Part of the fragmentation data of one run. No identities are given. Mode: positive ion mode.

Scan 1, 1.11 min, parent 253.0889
Abundant (> 25 %) at m/z 59.063 116.968 195.035.
Less abundant (5–25 %) at m/z 114.951 134.979 253.088.
Low abundance (≤ 5 %) at m/z 88.938 152.990.

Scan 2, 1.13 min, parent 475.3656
Abundant (> 25 %) at m/z 376.259 475.363.
Less abundant (5–25 %) at m/z 100.113.
Low abundance (≤ 5 %) at m/z 116.967 195.029 195.036 196.040 256.961 293.176 307.107 363.172 372.945 416.203 457.365.

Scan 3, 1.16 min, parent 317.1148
Abundant (> 25 %) at m/z 256.965 282.254 317.115.
Less abundant (5–25 %) at m/z 98.977 196.924 196.969 257.000 300.270.
Low abundance (≤ 5 %) at m/z 71.091 110.110 121.097 138.136 159.033 180.151 192.180 196.952 214.959 214.976 218.219 264.240 264.255 274.985 300.254.

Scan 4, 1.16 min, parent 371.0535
Abundant (> 25 %) at m/z 59.063 268.270.
Less abundant (5–25 %) at m/z 129.054 158.096 195.035 251.017 289.173 353.049 371.053.
Low abundance (≤ 5 %) at m/z 116.968.

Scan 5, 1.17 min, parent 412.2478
Abundant (> 25 %) at m/z 100.113 232.985 293.008 412.247.
Less abundant (5–25 %) at m/z 83.090 148.891 149.020 205.187 218.019 237.228 250.997 261.040 311.017 352.037 352.063 359.298 377.325 395.317.
Low abundance (≤ 5 %) at m/z 55.055 59.061 270.290 292.026 325.269 371.158.

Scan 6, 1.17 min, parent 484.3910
Abundant (> 25 %) at m/z 403.356 413.348 431.350 449.360 467.366.
Less abundant (5–25 %) at m/z 175.153 177.114 184.088 284.182 303.247 385.365 389.315 389.346 403.342 411.320 421.358 482.849.
Low abundance (≤ 5 %) at m/z 81.070 89.062 93.066 95.086 109.106 133.085 184.069 319.227 387.332 402.234 415.046.

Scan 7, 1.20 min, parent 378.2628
Abundant (> 25 %) at m/z 100.112 279.095.
Less abundant (5–25 %) at m/z 83.087 256.961 257.968 275.980.
Low abundance (≤ 5 %) at m/z 98.975 185.096 201.038 255.977 255.987 257.988 279.125 279.168.

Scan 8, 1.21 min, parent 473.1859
Abundant (> 25 %) at m/z 195.035.
Less abundant (5–25 %) at m/z 116.967.
Low abundance (≤ 5 %) at m/z 134.978 152.988 412.977.

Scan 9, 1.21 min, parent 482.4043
Abundant (> 25 %) at m/z 184.073 283.175 429.334 465.372 482.405.
Less abundant (5–25 %) at m/z 89.060 124.999 133.084 133.100 281.044 355.077 401.336 411.321 447.336 447.365 464.309 465.347.
Low abundance (≤ 5 %) at m/z 86.095 95.084 100.110 104.104 163.151 177.115 183.123 189.167 195.127 227.194 411.354.

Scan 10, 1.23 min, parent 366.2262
Abundant (> 25 %) at m/z 88.077 279.094.
Less abundant (5–25 %) at m/z 83.091 100.112 349.274 349.293 366.223.
Low abundance (≤ 5 %) at m/z 95.090 98.985 149.022 219.060 244.007.

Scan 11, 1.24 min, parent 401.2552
Abundant (> 25 %) at m/z 59.063 200.079 201.077 240.228 271.145 272.152 289.069 296.952 300.166 301.173 384.281.
Less abundant (5–25 %) at m/z 57.073 89.061 101.095 102.099 121.066 214.957 216.113 258.964 272.161 272.171 289.058 340.954 340.978.
Low abundance (≤ 5 %) at m/z 71.088.

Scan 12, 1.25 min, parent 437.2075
Abundant (> 25 %) at m/z 256.965 437.203.
Less abundant (5–25 %) at m/z 217.058 261.046 279.053 316.992 377.120.
Low abundance (≤ 5 %) at m/z 59.063 214.951 274.982 292.251 314.993 321.049 330.253 377.001 377.276 402.317.

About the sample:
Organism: Homo sapiens
Method: positive mode QTOF
Material: fasted plasma
Clinical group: bipolar disorder (type I)
Data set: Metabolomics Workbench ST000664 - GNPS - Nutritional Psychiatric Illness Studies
